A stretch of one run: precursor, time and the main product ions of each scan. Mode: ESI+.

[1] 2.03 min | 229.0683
#Ion m/z;Relative intensity
104.071;56
116.951;49
119.975;189
148.087;53
163.941;55
163.965;162
165.963;66
200.092;53
212.090;59
229.068;999

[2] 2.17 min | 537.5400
#Ion m/z;Relative intensity
281.295;286
282.278;999
283.282;55
299.304;191
537.533;55

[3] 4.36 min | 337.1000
#Ion m/z;Relative intensity
61.020;50
73.029;115
80.948;229
176.070;71
337.105;999

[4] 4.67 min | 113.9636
#Ion m/z;Relative intensity
62.024;46
71.029;999
72.937;260
80.035;196
90.948;126
96.081;45

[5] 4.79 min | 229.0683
#Ion m/z;Relative intensity
84.960;48
90.954;41
95.928;41
104.071;48
159.007;56
163.939;51
163.965;49
187.003;67
212.092;49
229.069;999

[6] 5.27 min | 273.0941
#Ion m/z;Relative intensity
76.019;22
80.948;121
82.945;49
124.087;43
147.048;29
156.858;28
230.140;57
273.095;999

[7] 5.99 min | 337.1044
#Ion m/z;Relative intensity
63.040;34
73.029;77
98.080;40
222.892;42
232.870;95
272.865;254
290.876;178
296.148;82
320.685;50
337.105;999

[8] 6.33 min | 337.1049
#Ion m/z;Relative intensity
56.892;34
84.960;176
165.054;35
232.928;123
250.939;50
273.846;43
275.076;32
308.809;40
328.397;33
337.104;999

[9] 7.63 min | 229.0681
#Ion m/z;Relative intensity
84.960;103
95.049;84
111.098;68
128.951;114
146.962;81
163.941;326
168.161;67
181.951;124
212.091;137
229.068;999

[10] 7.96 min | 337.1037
#Ion m/z;Relative intensity
54.891;46
73.028;110
80.948;128
84.960;63
102.071;55
106.051;45
272.972;55
337.104;999

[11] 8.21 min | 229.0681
#Ion m/z;Relative intensity
84.960;94
104.071;70
119.975;74
148.087;62
163.940;73
177.018;68
187.003;71
211.126;65
212.091;84
229.069;999

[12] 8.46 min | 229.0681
#Ion m/z;Relative intensity
72.875;49
84.960;70
104.071;75
109.101;52
148.087;61
177.019;68
181.950;54
200.092;72
212.091;75
229.068;999

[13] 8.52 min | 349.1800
#Ion m/z;Relative intensity
80.948;283
82.945;146
127.827;22
236.849;23
244.788;29
349.183;999

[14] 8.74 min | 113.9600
#Ion m/z;Relative intensity
71.029;999
72.937;60
80.035;226
90.001;48
91.001;43

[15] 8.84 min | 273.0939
#Ion m/z;Relative intensity
59.022;24
80.948;175
82.945;63
146.160;27
147.188;32
155.975;52
230.140;50
231.123;47
238.951;25
273.094;999

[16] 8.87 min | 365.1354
#Ion m/z;Relative intensity
57.070;39
80.948;630
185.042;45
203.053;222
305.155;43
365.139;999

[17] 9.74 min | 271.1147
#Ion m/z;Relative intensity
73.029;27
87.044;47
89.060;55
124.087;46
131.070;35
133.085;36
225.109;46
230.140;53
231.124;37
271.115;999

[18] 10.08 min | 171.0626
#Ion m/z;Relative intensity
90.903;327
122.019;102
125.964;42
130.966;43
131.930;380
148.977;75
149.940;999
150.014;161
155.975;53
167.951;69

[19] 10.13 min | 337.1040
#Ion m/z;Relative intensity
73.029;60
84.960;224
213.011;41
232.929;234
250.852;49
250.939;72
296.151;66
337.104;999

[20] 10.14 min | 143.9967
#Ion m/z;Relative intensity
56.965;95
70.013;196
79.018;999
84.960;63
88.023;338
121.966;61

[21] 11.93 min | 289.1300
#Ion m/z;Relative intensity
84.960;999
90.977;230
192.913;178
237.908;694
248.900;256
254.994;292

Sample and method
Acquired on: Q Exactive
Study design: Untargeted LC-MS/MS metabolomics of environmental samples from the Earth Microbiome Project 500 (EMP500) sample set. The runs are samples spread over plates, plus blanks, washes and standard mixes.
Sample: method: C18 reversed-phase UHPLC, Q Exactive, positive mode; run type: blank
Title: EMP 500 Metabolomics
Keywords: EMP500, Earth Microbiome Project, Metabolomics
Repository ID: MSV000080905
